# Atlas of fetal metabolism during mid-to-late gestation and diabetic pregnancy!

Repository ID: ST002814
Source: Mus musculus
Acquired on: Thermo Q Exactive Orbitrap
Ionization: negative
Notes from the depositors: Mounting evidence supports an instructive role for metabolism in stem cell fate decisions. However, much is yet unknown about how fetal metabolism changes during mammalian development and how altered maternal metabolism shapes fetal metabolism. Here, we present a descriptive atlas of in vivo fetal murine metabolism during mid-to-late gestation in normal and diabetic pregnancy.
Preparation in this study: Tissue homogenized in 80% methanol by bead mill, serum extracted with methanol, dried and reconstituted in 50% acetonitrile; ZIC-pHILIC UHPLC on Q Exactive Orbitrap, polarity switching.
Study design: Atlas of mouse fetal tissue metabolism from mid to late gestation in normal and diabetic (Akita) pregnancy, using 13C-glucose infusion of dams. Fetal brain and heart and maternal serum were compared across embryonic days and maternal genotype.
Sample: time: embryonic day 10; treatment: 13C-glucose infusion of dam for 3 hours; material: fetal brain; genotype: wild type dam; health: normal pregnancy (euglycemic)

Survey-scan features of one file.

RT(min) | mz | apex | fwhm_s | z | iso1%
8.18 | 526.192 | 3.5e4 | 13 | - | -
8.18 | 249.149 | 2.7e4 | 162 | - | -
8.18 | 132.008 | 2.7e4 | 16 | - | -
8.18 | 131.081 | 2.1e4 | 13 | - | -
8.18 | 133.073 | 2.1e4 | 13 | - | -
8.18 | 133.017 | 1.7e4 | 42 | - | -
8.18 | 136.039 | 1.4e4 | 41 | - | -
8.23 | 131.034 | 1.6e5 | 26 | - | -
8.23 | 300.048 | 1.3e5 | 23 | 1 | 18
8.23 | 315.095 | 1.2e5 | 16 | 1 | 29
8.23 | 182.042 | 1.2e5 | 19 | - | -
8.23 | 181.013 | 9.7e4 | 29 | - | -
8.23 | 301.065 | 7.0e4 | 16 | - | -
8.23 | 365.108 | 5.2e4 | 19 | - | -
8.23 | 94.991 | 3.6e4 | 38 | - | -
8.23 | 247.039 | 3.6e4 | 19 | - | -
8.23 | 160.039 | 2.0e4 | 16 | - | -
8.23 | 137.023 | 1.8e4 | 16 | - | -
8.23 | 194.029 | 1.3e4 | 45 | - | -
8.29 | 154.011 | 9.5e4 | 16 | - | -
8.29 | 305.995 | 5.9e4 | 13 | - | -
8.29 | 337.077 | 4.8e4 | 16 | - | -
8.29 | 374.085 | 3.9e4 | 13 | - | -
8.29 | 302.068 | 3.4e4 | 13 | - | -
8.29 | 191.009 | 3.4e4 | 10 | - | -
8.29 | 243.098 | 3.1e4 | 16 | - | -
8.29 | 392.095 | 2.8e4 | 16 | - | -
8.29 | 306.050 | 2.4e4 | 35 | - | -
8.29 | 147.023 | 2.4e4 | 32 | - | -
8.29 | 118.950 | 2.1e4 | 38 | - | -
8.29 | 236.077 | 2.0e4 | 19 | - | -
8.29 | 371.148 | 2.0e4 | 13 | - | -
8.29 | 211.034 | 1.7e4 | 13 | - | -
8.29 | 216.018 | 1.6e4 | 13 | - | -
8.29 | 284.038 | 1.5e4 | 22 | - | -
8.34 | 487.098 | 1.0e5 | 16 | 1 | 19
8.34 | 131.988 | 5.5e4 | 29 | - | -
8.34 | 366.067 | 4.7e4 | 19 | - | -
8.34 | 558.063 | 4.1e4 | 16 | - | -
8.34 | 208.045 | 3.3e4 | 39 | - | -
8.34 | 184.951 | 2.5e4 | 68 | - | -
8.34 | 218.030 | 2.5e4 | 60 | - | -
8.34 | 190.013 | 2.1e4 | 13 | - | -
8.34 | 276.931 | 1.9e4 | 32 | - | -
8.34 | 144.029 | 1.8e4 | 19 | - | -
8.34 | 154.946 | 1.7e4 | 13 | - | -
8.34 | 103.013 | 1.3e4 | 29 | - | -
8.39 | 364.984 | 1.6e5 | 32 | - | -
8.39 | 382.995 | 1.5e5 | 29 | 1 | 17
8.39 | 80.973 | 1.4e5 | 19 | - | -
8.39 | 274.104 | 1.3e5 | 19 | 1 | 16
8.39 | 429.057 | 1.2e5 | 16 | - | -
8.39 | 182.898 | 1.0e5 | 57 | - | -
8.39 | 182.934 | 6.6e4 | 13 | - | -
8.39 | 162.039 | 6.3e4 | 23 | - | -
8.39 | 337.040 | 5.3e4 | 29 | - | -
8.39 | 146.981 | 4.8e4 | 32 | - | -
8.39 | 152.979 | 4.4e4 | 22 | - | -
8.39 | 191.047 | 4.3e4 | 29 | - | -
8.39 | 280.103 | 4.1e4 | 19 | - | -
8.39 | 248.983 | 3.8e4 | 13 | - | -
8.39 | 203.066 | 3.6e4 | 26 | - | -
8.39 | 192.987 | 3.4e4 | 13 | - | -
8.39 | 442.961 | 3.4e4 | 32 | - | -
8.39 | 213.001 | 3.4e4 | 26 | - | -
8.39 | 186.039 | 3.2e4 | 19 | - | -
8.39 | 158.951 | 3.1e4 | 13 | - | -
8.39 | 128.979 | 3.1e4 | 23 | - | -
8.39 | 184.893 | 2.9e4 | 189 | - | -
8.39 | 384.077 | 2.9e4 | 16 | - | -
8.39 | 304.060 | 2.9e4 | 13 | - | -
8.39 | 260.023 | 2.8e4 | 19 | - | -
8.39 | 94.955 | 2.5e4 | 109 | - | -
8.39 | 284.973 | 2.3e4 | 26 | - | -
8.39 | 147.024 | 2.2e4 | 16 | - | -
8.39 | 258.920 | 2.2e4 | 32 | - | -
8.39 | 293.012 | 2.1e4 | 26 | - | -
8.39 | 140.964 | 2.1e4 | 29 | - | -
8.39 | 207.050 | 1.8e4 | 32 | - | -
8.39 | 160.948 | 1.6e4 | 55 | - | -
8.45 | 363.033 | 1.8e5 | 16 | - | -
8.45 | 85.028 | 1.6e5 | 36 | - | -
8.45 | 381.043 | 1.3e5 | 16 | - | -
8.45 | 393.094 | 1.0e5 | 19 | - | -
8.45 | 291.012 | 7.8e4 | 16 | - | -
8.45 | 273.001 | 6.3e4 | 16 | - | -
8.45 | 382.041 | 5.3e4 | 16 | - | -
8.45 | 355.051 | 5.3e4 | 22 | - | -
8.45 | 209.948 | 4.8e4 | 16 | - | -
8.45 | 415.075 | 4.3e4 | 16 | - | -
8.45 | 424.036 | 4.0e4 | 19 | - | -
8.45 | 243.087 | 3.8e4 | 19 | - | -
8.45 | 149.033 | 3.5e4 | 32 | - | -
8.45 | 293.997 | 1.6e4 | 19 | - | -
8.45 | 79.956 | 1.2e4 | 19 | - | -
8.50 | 390.980 | 1.5e5 | 26 | 1 | 27
8.50 | 120.979 | 1.5e5 | 19 | - | -
8.50 | 99.007 | 9.8e4 | 42 | - | -
8.50 | 211.025 | 9.1e4 | 16 | - | -
8.50 | 372.970 | 9.1e4 | 26 | 1 | 18
8.50 | 313.003 | 8.6e4 | 26 | - | -
8.50 | 421.115 | 7.2e4 | 26 | - | -
8.50 | 272.002 | 6.5e4 | 26 | - | -
8.50 | 294.993 | 5.7e4 | 29 | - | -
8.50 | 83.012 | 5.6e4 | 36 | - | -
8.50 | 313.043 | 5.2e4 | 19 | - | -
8.50 | 191.088 | 5.2e4 | 29 | - | -
8.50 | 427.052 | 5.1e4 | 16 | - | -
8.50 | 604.129 | 4.8e4 | 13 | - | -
8.50 | 409.042 | 4.8e4 | 13 | - | -
8.50 | 190.989 | 4.4e4 | 29 | - | -
8.50 | 389.984 | 3.8e4 | 26 | - | -
8.50 | 326.038 | 3.7e4 | 19 | - | -
8.50 | 442.047 | 3.0e4 | 16 | - | -
8.50 | 129.057 | 2.7e4 | 29 | - | -
8.50 | 515.054 | 2.7e4 | 13 | - | -
8.50 | 371.973 | 2.5e4 | 23 | - | -
8.50 | 315.050 | 2.4e4 | 16 | - | -
8.50 | 209.110 | 2.4e4 | 22 | - | -
8.50 | 328.043 | 2.3e4 | 51 | - | -
8.50 | 314.047 | 2.2e4 | 13 | - | -
8.50 | 309.987 | 2.1e4 | 16 | - | -
8.50 | 95.004 | 1.9e4 | 58 | - | -
8.50 | 408.991 | 1.8e4 | 19 | - | -
8.50 | 316.053 | 1.7e4 | 13 | - | -
8.50 | 88.003 | 1.6e4 | 39 | - | -
8.50 | 171.076 | 1.2e4 | 32 | - | -
8.56 | 611.089 | 1.5e5 | 19 | - | -
8.56 | 178.034 | 1.2e5 | 19 | - | -
8.56 | 288.005 | 1.1e5 | 19 | - | -
8.56 | 817.109 | 1.0e5 | 13 | 1 | 39
8.56 | 258.038 | 9.6e4 | 19 | - | -
8.56 | 654.081 | 9.2e4 | 16 | - | -
8.56 | 361.017 | 9.1e4 | 16 | - | -
8.56 | 130.061 | 8.2e4 | 16 | - | -
8.56 | 613.138 | 7.7e4 | 16 | 1 | 36
8.56 | 628.055 | 7.2e4 | 23 | 1 | 32
8.56 | 122.023 | 7.2e4 | 39 | - | -
8.56 | 265.986 | 6.2e4 | 19 | - | -
8.56 | 379.027 | 5.7e4 | 13 | - | -
8.56 | 839.090 | 5.0e4 | 16 | 1 | 53
8.56 | 289.994 | 4.7e4 | 13 | - | -
8.56 | 247.984 | 4.6e4 | 19 | - | -
8.56 | 499.040 | 4.4e4 | 16 | - | -
8.56 | 637.057 | 4.0e4 | 13 | - | -
8.56 | 465.027 | 4.0e4 | 13 | - | -
8.56 | 429.032 | 3.4e4 | 23 | - | -
8.56 | 253.992 | 3.1e4 | 19 | - | -
8.56 | 229.082 | 3.0e4 | 23 | - | -
8.56 | 534.063 | 2.7e4 | 13 | - | -
8.56 | 517.111 | 2.6e4 | 19 | - | -
8.56 | 247.975 | 2.6e4 | 19 | - | -
8.56 | 115.049 | 2.6e4 | 26 | - | -
8.56 | 481.029 | 2.5e4 | 13 | - | -
8.56 | 312.007 | 2.4e4 | 26 | - | -
8.56 | 250.008 | 2.3e4 | 19 | - | -
8.56 | 314.001 | 2.0e4 | 16 | - | -
8.56 | 217.015 | 2.0e4 | 26 | - | -
8.56 | 248.040 | 2.0e4 | 16 | - | -
8.56 | 450.947 | 1.7e4 | 16 | - | -
8.56 | 94.982 | 1.4e4 | 39 | - | -
8.61 | 112.039 | 1.1e5 | 26 | 1 | 13
8.61 | 273.038 | 1.1e5 | 20 | - | -
8.61 | 149.035 | 1.1e5 | 23 | 1 | 17
8.61 | 163.024 | 9.7e4 | 23 | - | -
8.61 | 190.017 | 8.9e4 | 23 | - | -
8.61 | 168.990 | 7.4e4 | 23 | - | -
8.61 | 147.076 | 4.1e4 | 32 | - | -
8.61 | 171.040 | 3.5e4 | 23 | - | -
8.61 | 157.013 | 3.2e4 | 39 | - | -
8.61 | 287.967 | 2.8e4 | 19 | - | -
8.61 | 468.957 | 2.7e4 | 23 | 1 | 46
8.61 | 260.993 | 2.6e4 | 16 | - | -
8.61 | 443.097 | 2.5e4 | 19 | - | -
8.61 | 271.990 | 2.4e4 | 19 | - | -
8.61 | 305.543 | 2.0e4 | 16 | - | -
8.61 | 460.972 | 1.9e4 | 23 | - | -
8.61 | 448.003 | 1.7e4 | 19 | - | -
8.61 | 202.071 | 1.5e4 | 20 | - | -
8.61 | 138.986 | 1.2e4 | 26 | - | -
8.67 | 243.027 | 1.1e5 | 20 | - | -
8.67 | 562.082 | 4.7e4 | 13 | - | -
8.67 | 206.046 | 2.6e4 | 32 | - | -
8.67 | 189.050 | 2.3e4 | 16 | - | -
8.67 | 251.003 | 2.2e4 | 16 | - | -
8.67 | 275.044 | 1.8e4 | 13 | - | -
8.67 | 196.024 | 1.4e4 | 16 | - | -
8.67 | 107.049 | 1.3e4 | 20 | - | -
8.67 | 120.971 | 1.1e4 | 23 | - | -
8.72 | 398.129 | 1.4e5 | 23 | 1 | 17
8.72 | 373.028 | 1.3e5 | 13 | - | -
8.72 | 172.024 | 5.1e4 | 45 | - | -
8.72 | 113.023 | 4.4e4 | 45 | - | -
8.72 | 233.077 | 4.3e4 | 20 | - | -
8.72 | 395.010 | 4.1e4 | 13 | - | -
8.72 | 140.028 | 3.7e4 | 20 | - | -
8.72 | 94.992 | 3.6e4 | 39 | - | -
8.72 | 156.942 | 3.4e4 | 36 | - | -
8.72 | 140.004 | 2.9e4 | 13 | - | -
8.72 | 250.036 | 2.2e4 | 36 | - | -
